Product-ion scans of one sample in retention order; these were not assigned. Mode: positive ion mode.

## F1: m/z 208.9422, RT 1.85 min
>50% | 96.9224, 99.0409
15-50% | 60.9549, 82.9445, 114.9219, 119.0259, 132.8899, 190.9310, 190.9928
<15% | 99.1387, 125.1615, 128.9869, 132.9776, 150.0644

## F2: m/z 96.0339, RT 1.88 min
>50% | 56.9650
15-50% | 63.0031
<15% | 72.8139

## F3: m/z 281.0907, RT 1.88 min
>50% | 115.0071, 159.0319, 205.0343
15-50% | 105.0130, 128.9857, 133.0119, 161.0125, 163.0578, 164.9322, 177.0349
<15% | 87.0022, 110.9740, 121.0057, 160.9851, 173.0431, 186.9069, 187.0180, 188.9837, 191.0495, 199.1114, 204.9888, 245.1235

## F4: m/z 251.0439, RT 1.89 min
>50% | 135.0044, 159.0347, 161.0130
15-50% | 84.9581, 115.0086, 128.9834
<15% | 56.9628, 96.9980, 100.9957, 120.0105, 133.0059, 161.0676, 169.0101, 177.0326, 187.0305, 200.9208, 205.0414

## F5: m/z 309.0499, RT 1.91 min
>50% | 128.9863, 173.0125
15-50% | 100.9917, 135.0036, 219.0200
<15% | 80.9468, 82.9449, 110.9741, 140.9487, 145.0161, 173.9960, 174.9928, 187.0177, 201.0085, 218.9310, 232.9654

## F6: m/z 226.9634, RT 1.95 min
>50% | 136.9313
15-50% | 180.9603
<15% | 60.0431, 101.0232, 109.1015, 116.9648, 118.9208, 119.0259, 136.9951, 181.0194, 226.9625

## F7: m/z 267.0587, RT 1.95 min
>50% | 128.9861, 175.0058, 176.9940, 216.8994
15-50% | 96.9226, 100.9916, 135.0011, 136.9297, 150.9747, 158.9129, 164.9202, 203.0282
<15% | 130.9775, 175.0621, 176.0061

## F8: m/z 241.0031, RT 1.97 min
>50% | 102.1268
15-50% | 131.0202, 139.0218, 142.9469, 150.9771, 159.0308
<15% | 114.9963, 120.9643, 128.9847, 141.0219, 150.9012, 177.0086, 177.0333, 185.0306

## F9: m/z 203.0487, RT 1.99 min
>50% | 85.0142, 85.0292, 94.9978
15-50% | 109.0269, 112.9722, 113.0173, 116.9928, 135.0022, 139.0240, 145.0471
<15% | 51.0064, 85.0603, 85.1204, 98.9851, 117.0512, 124.9360, 152.9774, 167.0185, 172.1682, 184.8890, 184.9929, 203.0454

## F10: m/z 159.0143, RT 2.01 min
>50% | 68.9819, 113.0087
15-50% | 56.9634, 61.0408, 69.0188, 80.9484, 136.9322
<15% | 55.0168, 58.0638, 58.9414, 68.9701, 77.9475, 86.9898, 87.0075, 90.9824, 94.9980, 98.9844, 100.9905, 101.9939, 122.9464, 128.9854

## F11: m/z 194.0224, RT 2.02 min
>50% | 73.0275, 117.9721, 135.0427, 194.0204
15-50% | 61.0095, 121.0649, 128.9847, 132.0982, 136.9257
<15% | 98.9705, 99.9607, 104.9906, 118.0081, 118.0262, 121.9570, 121.9899, 135.0898, 148.9123

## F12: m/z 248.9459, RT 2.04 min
>50% | 82.9439, 113.0054
15-50% | 55.0153, 82.9976, 131.0180, 157.0357, 159.0152, 175.0434, 202.9450
<15% | 82.9786, 112.8743, 113.0395, 139.0208, 158.9084, 192.8980, 220.9830

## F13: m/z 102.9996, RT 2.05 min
>50% | 84.9599
15-50% | 102.9996

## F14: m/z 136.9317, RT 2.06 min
>50% | 136.9310
<15% | 97.9951, 106.9416, 118.9216, 119.0213

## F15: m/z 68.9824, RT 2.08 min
>50% | 68.9823, 69.0441
15-50% | 68.4754, 68.9969
<15% | 69.0707

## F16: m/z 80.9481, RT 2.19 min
>50% | 80.9479
<15% | 62.9623, 65.9946

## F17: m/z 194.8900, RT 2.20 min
>50% | 194.8892
15-50% | 98.9831, 158.9282, 176.9592
<15% | 59.0696, 80.9438, 82.9437, 99.0038, 99.0274, 154.9653, 176.8738, 176.9978

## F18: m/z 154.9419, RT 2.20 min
>50% | 136.9313
15-50% | 123.0027
<15% | 84.9588, 136.9799, 154.9416

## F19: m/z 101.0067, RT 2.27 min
>50% | 68.9826
15-50% | 82.9799
<15% | 64.9683, 68.9491, 69.0068, 77.9674, 96.9895

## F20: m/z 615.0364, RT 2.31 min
>50% | 230.9828, 405.0000, 423.0098
15-50% | 186.9902, 193.0170, 213.0078, 256.9950, 299.0075, 317.0223, 318.9976, 342.9958
<15% | 124.9921, 150.9689, 168.9823, 211.0281, 213.0226, 228.9964, 237.0073, 255.0183, 300.9847, 361.0064, 386.9862

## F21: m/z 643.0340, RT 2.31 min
>50% | 258.9800
15-50% | 451.0047
<15% | 132.9870, 154.9685, 236.9983, 259.9791, 346.9891, 430.9973, 450.9036

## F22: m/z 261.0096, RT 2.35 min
>50% | 127.0242
15-50% | 68.9818, 83.0331, 86.9907, 109.0124, 125.0075, 143.0160, 153.0030, 155.0199, 160.0020, 171.0135, 186.9929
<15% | 69.0182, 81.0168, 110.9998, 126.9839, 156.9958, 168.9996, 170.9604, 180.9982, 196.9951, 254.9770

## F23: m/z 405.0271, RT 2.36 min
>50% | 236.9988
15-50% | 132.9883
<15% | 103.0114, 129.0186, 131.0065, 135.0024, 147.0043, 167.0183, 168.0095, 168.9786, 176.9782, 179.9994, 181.0026, 185.0138, 186.9891, 189.0018, 190.9997, 212.0047, 218.9888, 230.9817, 231.9853, 271.0460

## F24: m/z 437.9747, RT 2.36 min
>50% | 437.9752
15-50% | 393.9832
<15% | 169.0366, 201.9544, 247.0771, 303.9868, 332.9551, 375.9620, 394.8264

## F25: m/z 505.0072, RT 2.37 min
>50% | 195.0517, 239.0412, 389.0204, 407.0338
15-50% | 169.0337, 171.0150, 211.0485, 250.9797, 265.0164, 273.0444, 275.0241, 283.0293, 301.0413, 303.0210, 312.9810, 327.0199, 371.0086
<15% | 212.0450, 227.0427, 237.0267, 266.0216, 391.0250

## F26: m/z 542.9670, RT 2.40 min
>50% | 252.9640
15-50% | 340.9813, 350.9325, 382.9965, 426.9786, 444.9898
<15% | 148.9862, 190.9645, 192.9758, 208.9770, 215.0162, 234.9913, 236.9612, 270.9261, 278.9740, 310.9997, 312.9853, 314.9145, 322.9693, 408.9732, 409.0012, 529.9684

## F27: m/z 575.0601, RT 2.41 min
>50% | 301.0385, 389.0217, 407.0296
15-50% | 167.0552, 171.0131, 195.0506, 239.0463, 327.0208, 345.0315, 371.0130
<15% | 185.0259, 199.0033, 215.0108, 221.0338, 233.0127, 275.0197, 281.9541, 283.0265, 299.9296, 309.0122, 372.0114, 382.8747

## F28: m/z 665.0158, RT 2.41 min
>50% | 472.9906
15-50% | 258.9787
<15% | 59.0498, 154.9694, 236.9971, 238.9494, 280.9606, 322.9568, 328.9560, 338.9604, 348.9651, 368.9744, 410.9934, 428.9525, 434.9721, 436.8013, 452.9011, 452.9812, 454.9756, 468.9521, 472.9373, 473.9920

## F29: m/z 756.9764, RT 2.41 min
>50% | 466.9719
<15% | 215.0106, 258.9490, 268.9063, 274.9454, 360.9615, 362.9622, 372.9237, 422.9299, 446.9612, 448.9645, 467.9736, 469.4434, 562.9445, 564.9462, 658.9930

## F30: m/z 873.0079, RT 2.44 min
>50% | 488.9539, 680.9790
<15% | 215.0182, 298.9355, 364.9456, 384.9419, 426.9480, 468.9484, 469.9498, 489.9571, 576.9431, 582.9805, 644.8339, 660.9818, 676.9635, 681.8649, 681.9766, 684.8982

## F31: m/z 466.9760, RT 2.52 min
>50% | 258.9507, 274.9500, 362.9641
15-50% | 132.9855, 170.9467, 184.9649, 230.9593, 237.0003, 256.9333, 270.9666, 300.9572, 312.8971, 312.9818, 428.9543, 430.8832
<15% | 80.9465, 142.9441, 214.9595, 251.0083, 338.9644, 344.9218, 356.9765

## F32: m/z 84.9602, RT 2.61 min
>50% | 84.9601
15-50% | 56.9637, 57.0348
<15% | 57.0698

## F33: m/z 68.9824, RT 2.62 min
>50% | 68.9974, 69.0394

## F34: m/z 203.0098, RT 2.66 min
>50% | 148.9255, 152.9792, 166.9617, 166.9958, 203.0105
15-50% | 71.0689, 72.0507, 74.9313, 78.9853, 141.9239, 184.8321, 184.9564
<15% | 70.0667, 134.9526, 136.9827, 148.9595, 156.9965, 167.1978, 170.9438

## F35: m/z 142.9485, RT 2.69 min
>50% | 142.9478
<15% | 107.0262, 110.9790, 123.9475, 124.9041, 124.9389, 124.9659, 124.9943, 125.0059, 133.9921

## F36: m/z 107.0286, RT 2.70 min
>50% | 75.0023
15-50% | 59.0071, 74.9319, 77.0163, 78.9950, 89.0199
<15% | 59.0306, 60.9865, 65.0377, 70.9814, 75.0345, 76.0354, 78.9828, 88.9511, 90.8993

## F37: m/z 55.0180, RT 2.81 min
>50% | 55.0180
15-50% | 55.0282, 55.0540

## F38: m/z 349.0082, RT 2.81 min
>50% | 156.9813
15-50% | 124.9887, 169.9865, 186.9915, 230.9587, 230.9791, 263.9161
<15% | 84.9561, 138.9711, 139.9741, 168.9779, 195.0235, 212.9958, 213.2594, 226.9845, 250.8827, 252.9908, 258.0724, 298.8217, 312.9041, 313.9979, 330.9651

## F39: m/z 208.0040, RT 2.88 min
>50% | 69.0331, 102.9951, 119.0139, 170.0488, 181.9349
15-50% | 84.9567, 129.0017
<15% | 69.0760, 111.1495, 119.0449, 170.1179

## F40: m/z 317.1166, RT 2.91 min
>50% | 86.0968, 132.1021
15-50% | 168.0121

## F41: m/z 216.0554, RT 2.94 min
>50% | 84.9599, 124.0425, 170.0493
15-50% | 82.0399, 140.0364, 153.0222, 170.9080, 198.0459, 198.8894, 198.9306
<15% | 56.9646, 81.9970, 105.9971, 126.0572, 140.0871, 153.9091, 188.0547, 199.0395, 216.0589

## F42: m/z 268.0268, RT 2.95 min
>50% | 136.9311
15-50% | 118.9222, 200.9162, 268.0305
<15% | 84.9560, 131.0014, 134.9461, 170.0158, 195.8737, 199.8677, 204.0594, 204.8844, 218.9241, 218.9843, 221.9751, 231.9760, 236.8351, 250.9965, 251.0175

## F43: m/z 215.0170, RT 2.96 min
>50% | 136.9314
15-50% | 118.9200, 140.9183, 196.8980
<15% | 118.9437, 166.9779, 178.8849, 197.9649, 215.0169

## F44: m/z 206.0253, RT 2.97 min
>50% | 56.0514, 88.0753, 102.0534, 124.0435, 140.0377, 170.0465
15-50% | 56.9653, 74.9319, 76.9275, 81.9500, 87.0313, 141.9341, 153.0163, 167.9915, 188.0664
<15% | 116.9309, 146.9180, 153.1338, 200.8306

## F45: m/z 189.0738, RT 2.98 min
>50% | 189.0729
<15% | 84.9585, 134.9445, 143.0016, 145.0338, 146.0810, 152.9041, 156.9380, 156.9792, 170.9134, 170.9408, 170.9611, 170.9887

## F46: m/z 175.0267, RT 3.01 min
>50% | 175.0259
15-50% | 84.9583, 111.0074, 128.9860, 129.0180, 139.0031, 142.9174, 157.0137, 164.1871
<15% | 56.9649, 87.0034, 100.9923, 138.9215, 139.0339, 143.0018, 143.9968, 146.9999, 147.0334, 156.1515, 156.9268, 157.0618, 160.9297

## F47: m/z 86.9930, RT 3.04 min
>50% | 68.9820
<15% | 58.9528, 59.0459

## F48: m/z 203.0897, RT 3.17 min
>50% | 203.0882
15-50% | 170.9879, 171.0626, 184.9604, 185.0036
<15% | 104.9585, 106.9697, 138.9334, 138.9542, 152.9783, 156.9538, 164.9233, 169.0729, 170.9166, 171.9203, 175.0836, 177.9198, 193.9011

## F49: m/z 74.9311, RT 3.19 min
>50% | 74.9309, 75.0261
15-50% | 75.0436
<15% | 74.0613, 74.6096, 74.9743, 75.0018, 75.0619, 75.0796, 75.3564

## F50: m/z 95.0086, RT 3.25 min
>50% | 95.0088
15-50% | 76.9614
<15% | 63.0324, 75.0041, 76.9272, 88.9521, 92.9926

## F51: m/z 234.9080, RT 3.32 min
>50% | 234.9090
15-50% | 61.0412, 198.9103, 202.9885
<15% | 57.0046, 80.9474, 136.9314, 152.0693, 163.0191, 178.2259, 184.8328, 186.9169, 189.0039, 199.0860, 199.8469, 200.2109, 203.0203, 216.9391

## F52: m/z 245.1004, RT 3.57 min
>50% | 245.0997
15-50% | 84.9602
<15% | 76.9266, 102.0584, 132.0659, 136.9306, 163.0006, 176.9616, 180.8773, 186.9269, 194.9482, 195.1488, 198.9059, 198.9457, 208.9008, 217.8852, 226.9055, 226.9729, 227.9764, 238.1704

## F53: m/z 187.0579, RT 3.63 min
>50% | 168.9576, 187.0578
15-50% | 136.9306, 155.0041
<15% | 124.9891, 140.9818, 141.0912, 148.9586, 154.9638, 154.9760, 156.9899, 168.8512, 168.8963, 169.0464

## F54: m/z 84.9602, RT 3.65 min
>50% | 84.9599
15-50% | 56.9635
<15% | 56.9393

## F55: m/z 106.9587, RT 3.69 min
>50% | 59.0073, 74.9312, 75.0023
15-50% | 77.0169, 88.9536, 89.0181
<15% | 60.9865, 70.9790, 76.9302, 77.0344, 78.9857, 84.9602, 88.9814, 99.9700

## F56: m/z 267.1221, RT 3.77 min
>50% | 145.0703, 163.0376
15-50% | 145.0287, 231.1451, 232.1446
<15% | 74.9287, 76.9662, 84.9623, 88.9631, 89.0078, 101.0079, 127.0618, 136.9294, 146.0852, 164.0397, 174.8744, 195.1150, 197.8940, 213.1337, 220.8941, 221.0079, 232.2213

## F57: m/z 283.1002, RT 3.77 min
>50% | 179.0153
15-50% | 143.0372, 163.0372, 223.0722
<15% | 69.0685, 74.0617, 104.9445, 113.0184, 125.0296, 144.0381, 153.0698, 161.0076, 178.8840, 187.0944, 201.0800, 210.8521, 218.9310, 232.8550, 232.9174, 232.9595, 247.1243, 283.0984

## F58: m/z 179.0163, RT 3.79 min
>50% | 56.9643, 143.0366
15-50% | 68.9814, 69.0686, 73.0664, 74.9304, 83.0085, 84.9577, 86.9742, 87.9424, 88.9680, 88.9981, 106.9370, 111.0445, 114.9663, 115.0090, 118.9876, 143.0109, 160.9720
<15% | 61.0380, 96.9920, 132.9817

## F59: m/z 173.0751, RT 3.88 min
>50% | 136.9318
15-50% | 124.9628, 140.9538, 141.0030, 154.9729
<15% | 68.9808, 83.0862, 86.9925, 93.0693, 95.0709, 98.9555, 98.9662, 98.9932, 106.9558, 113.0600, 118.9199, 122.9447, 123.9521, 126.9996, 141.1586, 159.0127

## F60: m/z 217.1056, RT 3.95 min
>50% | 217.1055
15-50% | 68.9807, 120.9730, 127.0023, 138.9120, 138.9380, 154.9435, 156.9497, 170.8557, 170.9386, 172.9410, 175.1074, 183.9410, 184.9478, 184.9973, 198.9316, 199.0613, 207.8664
<15% | 76.9279, 84.9595, 150.9564, 180.9668

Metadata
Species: Mus musculus
Instrument: 6545 Q-TOF LC/MS
Preparation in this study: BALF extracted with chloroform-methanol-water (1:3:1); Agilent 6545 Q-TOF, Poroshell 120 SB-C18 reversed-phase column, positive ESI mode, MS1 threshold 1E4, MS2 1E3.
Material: bronchoalveolar lavage fluid
Treatment: no ARDS, untreated
Latitude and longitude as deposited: 40.00 N, 83.02 W
Extract: chloroform-methanol-water (1:3:1)
Health: healthy
Dataset: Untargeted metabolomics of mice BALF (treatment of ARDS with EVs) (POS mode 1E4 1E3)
